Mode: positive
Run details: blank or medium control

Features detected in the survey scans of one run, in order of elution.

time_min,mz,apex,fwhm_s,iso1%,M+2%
13.89,215.094,1.4e4,184,-,-
13.89,124.059,1.2e4,48,-,-
13.89,140.986,1.2e4,10,-,-
13.89,169.122,1.1e4,18,-,-
13.89,119.118,9.6e3,31,-,-
13.92,118.123,4.8e4,105,-,-
13.92,124.041,3.1e4,43,-,-
13.92,87.067,7.7e3,12,-,-
13.96,122.081,1.3e5,25,-,-
13.96,125.038,3.8e4,376,-,-
13.96,221.126,1.0e4,55,-,-
13.96,338.341,9.7e3,26,-,-
13.96,190.107,9.6e3,32,-,-
13.96,196.017,9.5e3,24,-,-
13.96,130.080,8.8e3,51,-,-
13.96,168.066,8.4e3,20,-,-
13.99,213.160,2.1e4,81,-,-
13.99,149.060,1.4e4,89,-,-
13.99,257.153,1.3e4,38,-,-
13.99,98.097,1.0e4,20,-,-
13.99,136.950,8.1e3,26,-,-
14.03,87.092,1.4e4,73,-,-
14.03,270.148,8.6e3,30,-,-
14.06,123.081,2.9e4,122,-,-
14.06,118.082,2.2e4,23,-,-
14.06,244.154,1.1e4,109,-,-
14.06,113.060,9.3e3,12,-,-
14.06,119.061,8.6e3,12,-,-
14.06,256.263,8.6e3,16,-,-
14.09,212.104,2.0e4,33,-,-
14.09,254.175,8.8e3,14,-,-
14.13,118.091,2.7e4,39,-,-
14.13,100.051,9.4e3,21,-,-
14.16,89.035,1.2e5,107,-,-
14.16,227.175,2.0e4,167,-,-
14.16,154.049,9.0e3,12,-,-
14.20,344.227,1.5e4,180,-,-
14.20,199.096,1.3e4,33,-,-
14.20,173.100,1.2e4,280,-,-
14.20,388.253,1.1e4,39,-,-
14.20,154.097,1.0e4,31,-,-
14.20,224.908,9.8e3,23,-,-
14.20,242.078,8.9e3,25,-,-
14.23,101.071,1.1e5,37,-,-
14.23,160.133,1.4e4,73,-,-
14.23,146.060,1.3e4,328,-,-
14.23,163.075,1.1e4,27,-,-
14.23,197.117,1.1e4,21,-,-
14.23,149.128,1.0e4,21,-,-
14.23,211.133,1.0e4,29,-,-
14.23,371.029,9.9e3,21,-,-
14.23,98.060,9.1e3,31,-,-
14.23,429.278,8.9e3,23,-,-
14.26,199.144,1.3e5,729,16,-
14.26,127.062,1.1e5,19,-,-
14.26,257.932,7.2e4,21,-,-
14.26,127.074,1.4e4,45,-,-
14.26,262.888,1.3e4,14,-,-
14.26,179.118,1.1e4,91,-,-
14.26,159.121,1.0e4,23,-,-
14.26,121.101,9.5e3,19,-,-
14.26,153.077,9.3e3,25,-,-
14.26,118.093,9.1e3,21,-,-
14.30,274.959,1.8e4,26,-,-
14.30,194.005,1.5e4,140,-,-
14.30,163.086,1.0e4,49,-,-
14.34,122.081,1.3e5,14,-,-
14.34,227.200,9.5e3,24,-,-
14.34,86.072,8.5e3,37,-,-
14.37,151.123,1.2e4,75,-,-
14.37,329.004,9.6e3,25,-,-
14.37,133.101,8.2e3,20,-,-
14.40,182.154,1.6e4,146,-,-
14.40,143.011,1.1e4,59,-,-
14.40,127.074,9.6e3,14,-,-
14.44,139.061,4.1e4,119,-,-
14.44,118.091,2.3e4,57,-,-
14.44,147.113,1.5e4,339,-,-
14.44,208.021,1.3e4,71,-,-
14.44,271.143,1.0e4,21,-,-
14.44,115.076,9.2e3,27,-,-
14.44,258.206,8.8e3,18,-,-
14.47,199.133,1.2e4,49,-,-
14.47,300.264,1.0e4,31,-,-
14.47,170.997,9.2e3,20,-,-
14.51,127.062,1.1e5,36,-,-
14.51,100.076,7.8e4,162,-,-
14.51,181.097,1.2e4,103,-,-
14.51,134.060,8.8e3,22,-,-
14.54,179.064,9.8e3,43,-,-
14.54,197.154,8.6e3,20,-,-
14.54,117.070,8.2e3,34,-,-
14.57,122.081,1.3e5,158,-,-
14.57,118.082,2.3e4,26,-,-
14.57,296.045,1.9e4,45,-,-
14.57,250.024,1.3e4,26,-,-
14.57,160.133,1.0e4,55,-,-
14.57,111.081,1.0e4,83,-,-
14.57,114.055,8.6e3,14,-,-
14.61,124.041,2.7e4,32,-,-
14.61,158.986,2.3e4,77,-,-
14.61,337.898,2.0e4,12,-,-
14.61,83.058,1.5e4,18,-,-
14.61,169.086,1.4e4,127,-,-
14.61,266.232,1.4e4,111,-,-
14.61,120.081,1.4e4,54,-,-
14.61,196.017,1.3e4,16,-,-
14.61,227.211,1.3e4,22,-,-
14.61,238.180,1.1e4,55,-,-
14.61,119.061,1.0e4,65,-,-
14.64,151.096,1.2e5,16,-,-
14.64,244.202,2.8e4,189,-,-
14.64,257.149,1.7e4,69,-,-
14.64,135.117,9.9e3,18,-,-
14.64,119.093,7.1e3,26,-,-
14.67,120.091,2.0e4,356,-,-
14.67,119.118,1.3e4,101,-,-
14.67,286.237,1.1e4,59,-,-
14.67,101.116,1.1e4,81,-,-
14.67,121.101,1.1e4,73,-,-
14.67,167.101,1.1e4,81,-,-
14.67,235.180,9.1e3,26,-,-
14.67,371.029,8.9e3,20,-,-
14.67,209.153,8.9e3,12,-,-
14.67,211.133,8.8e3,28,-,-
14.67,125.060,7.6e3,16,-,-
14.70,134.096,1.3e4,103,-,-
14.70,142.097,1.2e4,24,-,-
14.70,122.547,1.2e4,12,-,-
14.70,226.180,1.2e4,134,-,-
14.70,290.034,1.0e4,10,-,-
14.70,206.139,9.8e3,16,-,-
14.70,227.127,8.2e3,50,-,-
14.74,101.071,1.1e5,247,-,-
14.74,212.105,2.6e4,51,-,-
14.74,183.102,1.5e4,97,-,-
14.74,185.013,1.1e4,24,-,-
14.74,224.908,9.9e3,59,-,-
14.74,248.170,8.4e3,36,-,-
14.77,118.091,3.2e4,22,-,-
14.77,419.315,1.2e4,34,-,-
14.77,130.080,8.4e3,47,-,-
14.80,185.165,1.2e4,87,-,-
14.80,200.013,1.0e4,36,-,-
14.80,147.055,9.9e3,30,-,-
14.80,179.064,9.7e3,21,-,-
14.84,255.206,3.4e4,368,-,-
14.84,166.123,1.3e4,156,-,-
14.84,103.051,1.1e4,12,-,-
14.87,196.995,1.3e4,108,-,-
14.87,203.081,1.3e4,114,-,-
14.87,83.063,1.1e4,14,-,-
14.87,178.086,9.9e3,20,-,-
14.87,201.123,7.6e3,12,-,-
14.91,159.102,8.5e3,12,-,-
14.94,151.096,1.2e5,36,-,-
14.94,208.934,3.7e4,179,-,-
14.94,139.075,1.7e4,27,-,-
14.94,164.971,1.5e4,119,-,-
14.94,198.001,1.4e4,27,-,-
14.94,222.149,1.2e4,83,-,-
14.94,155.056,1.2e4,17,-,-
14.94,174.121,1.0e4,18,-,-
14.94,111.017,8.4e3,12,-,-
14.94,119.093,7.8e3,45,-,-
14.94,250.024,6.2e3,17,-,-
14.98,127.075,1.1e4,16,-,-
14.98,227.200,9.9e3,51,-,-
14.98,176.139,9.8e3,59,-,-
15.01,106.046,1.3e4,19,-,-
15.01,113.060,1.3e4,29,-,-
15.01,169.122,1.3e4,62,-,-
15.01,244.154,1.1e4,19,-,-
15.01,209.154,8.6e3,17,-,-
15.01,170.154,7.5e3,21,-,-
15.01,144.077,6.9e3,16,-,-
15.04,118.082,2.9e4,10,-,-
15.04,210.930,1.5e4,192,-,-
15.04,119.086,1.4e4,51,-,-
15.04,208.154,1.1e4,13,-,-
15.04,365.206,1.1e4,77,-,-
15.04,133.097,9.7e3,32,-,-
15.04,253.180,9.3e3,15,-,-
15.08,107.071,1.7e4,44,-,-
15.08,684.202,9.5e3,18,-,-
15.08,171.121,8.0e3,25,-,-
15.11,124.041,2.4e4,47,-,-
15.11,118.082,2.3e4,41,-,-
15.15,156.040,1.2e4,117,-,-
15.15,127.095,1.1e4,20,-,-
15.15,199.096,8.3e3,20,-,-
15.18,238.180,1.1e4,63,-,-
15.18,87.092,1.1e4,20,-,-
15.18,286.237,9.4e3,18,-,-
15.18,211.010,7.6e3,11,-,-
15.22,212.104,1.9e4,16,-,-
15.22,212.128,1.0e4,45,-,-
15.22,203.223,9.2e3,36,-,-
15.22,114.055,8.7e3,24,-,-
15.25,222.950,1.9e4,157,-,-
